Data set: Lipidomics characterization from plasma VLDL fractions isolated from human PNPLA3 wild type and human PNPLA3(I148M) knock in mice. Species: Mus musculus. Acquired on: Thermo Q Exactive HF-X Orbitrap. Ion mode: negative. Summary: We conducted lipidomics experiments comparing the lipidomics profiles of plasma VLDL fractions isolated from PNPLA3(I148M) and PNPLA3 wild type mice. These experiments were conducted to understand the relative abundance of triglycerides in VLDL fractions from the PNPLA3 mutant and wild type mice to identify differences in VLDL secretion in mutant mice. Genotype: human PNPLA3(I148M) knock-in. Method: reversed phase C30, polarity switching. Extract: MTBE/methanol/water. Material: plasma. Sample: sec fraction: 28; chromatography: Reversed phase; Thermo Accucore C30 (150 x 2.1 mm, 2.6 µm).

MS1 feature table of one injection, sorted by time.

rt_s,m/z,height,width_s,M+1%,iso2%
809,296.982,1.8e5,32,-,-
809,652.829,1.0e5,67,-,-
809,777.541,9.8e4,6,-,-
809,908.566,8.2e4,8,-,-
810,249.006,2.5e5,7,-,-
810,708.547,1.9e5,5,-,-
810,248.895,1.6e5,5,-,-
810,249.964,1.4e5,5,-,-
810,852.632,1.1e5,6,-,-
810,238.008,9.0e4,36,-,-
811,248.945,2.5e5,7,-,-
811,376.068,9.7e4,12,-,-
811,203.021,9.9e4,38,-,-
812,562.875,2.5e5,13,-,-
812,608.847,2.0e5,46,-,-
812,337.906,2.0e5,17,-,-
812,352.854,1.7e5,7,-,-
812,225.897,1.2e5,6,-,-
812,314.909,1.0e5,30,-,-
812,212.882,1.0e5,19,-,-
812,273.034,8.7e4,15,-,-
812,424.889,8.5e4,10,-,-
812,232.932,7.9e4,7,-,-
813,358.899,2.8e5,11,-,-
813,588.901,2.1e5,48,-,-
813,654.826,1.4e5,46,-,-
813,249.023,1.3e5,30,-,-
813,357.064,1.3e5,31,-,-
813,498.786,1.2e5,11,-,-
813,740.525,1.1e5,8,-,-
813,303.914,8.9e4,39,-,-
813,258.917,8.8e4,10,-,-
814,350.868,2.9e5,10,-,-
814,312.911,2.6e5,11,-,-
814,764.525,1.3e5,10,78,-
814,816.519,1.1e5,4,-,-
815,774.547,2.1e5,6,54,-
815,413.091,1.0e5,35,-,-
815,634.881,8.5e4,32,-,-
817,879.598,2.1e5,10,-,-
817,249.010,1.5e5,12,-,-
817,294.954,8.1e4,30,-,-
818,280.090,9.8e4,21,-,-
819,786.567,3.0e5,13,-,-
819,249.002,2.8e5,11,-,-
819,773.535,1.4e5,9,-,-
819,248.941,3.0e5,6,-,-
819,249.964,1.4e5,15,-,-
819,243.060,1.0e5,43,-,-
820,358.899,3.0e5,6,-,-
820,358.086,8.8e4,20,-,-
820,428.102,8.0e4,24,-,-
821,884.565,1.7e5,7,-,-
821,787.571,1.5e5,14,-,-
821,249.118,9.5e4,51,-,-
822,350.868,2.0e5,6,-,-
822,224.978,1.3e5,13,-,-
822,790.503,1.2e5,7,-,-
822,762.567,9.7e4,21,-,-
822,658.820,9.1e4,20,-,-
823,880.566,9.1e4,9,-,-
823,838.949,8.5e4,31,-,-
823,906.585,8.3e4,6,-,-
824,842.592,2.5e5,15,54,-
824,339.905,8.7e4,47,-,-
825,702.509,8.5e4,8,-,-
826,955.555,1.4e5,7,-,-
826,212.911,1.2e5,18,-,-
827,248.945,2.8e5,21,-,-
827,384.936,2.5e5,30,-,-
827,280.940,2.4e5,26,-,-
827,650.500,2.1e5,5,50,-
827,257.940,1.5e5,36,-,-
827,752.526,1.3e5,6,-,-
827,640.811,1.1e5,40,-,-
827,735.583,9.6e4,22,-,-
827,248.827,9.3e4,49,-,-
828,582.511,2.1e5,8,-,-
828,757.648,2.0e5,12,77,-
829,663.570,3.0e5,15,64,-
829,911.568,1.2e5,6,76,-
829,248.730,1.1e5,11,-,-
829,825.636,1.0e5,13,62,-
829,249.041,3.2e5,7,-,-
829,396.892,1.6e5,38,-,-
829,666.511,1.2e5,30,-,-
829,956.557,9.2e4,6,-,-
830,310.931,1.7e5,39,-,-
831,572.888,3.3e5,50,-,-
831,248.949,2.5e5,47,-,-
832,230.986,3.2e5,537,-,-
832,864.615,1.4e5,15,59,-
833,948.589,2.3e5,10,-,-
833,414.125,1.2e5,26,-,-
833,1082.555,1.0e5,6,-,-
833,230.041,8.0e4,42,-,-
834,868.565,1.8e5,10,-,-
834,961.606,1.5e5,7,-,-
834,878.694,1.5e5,7,-,-
834,221.154,8.0e4,18,-,-
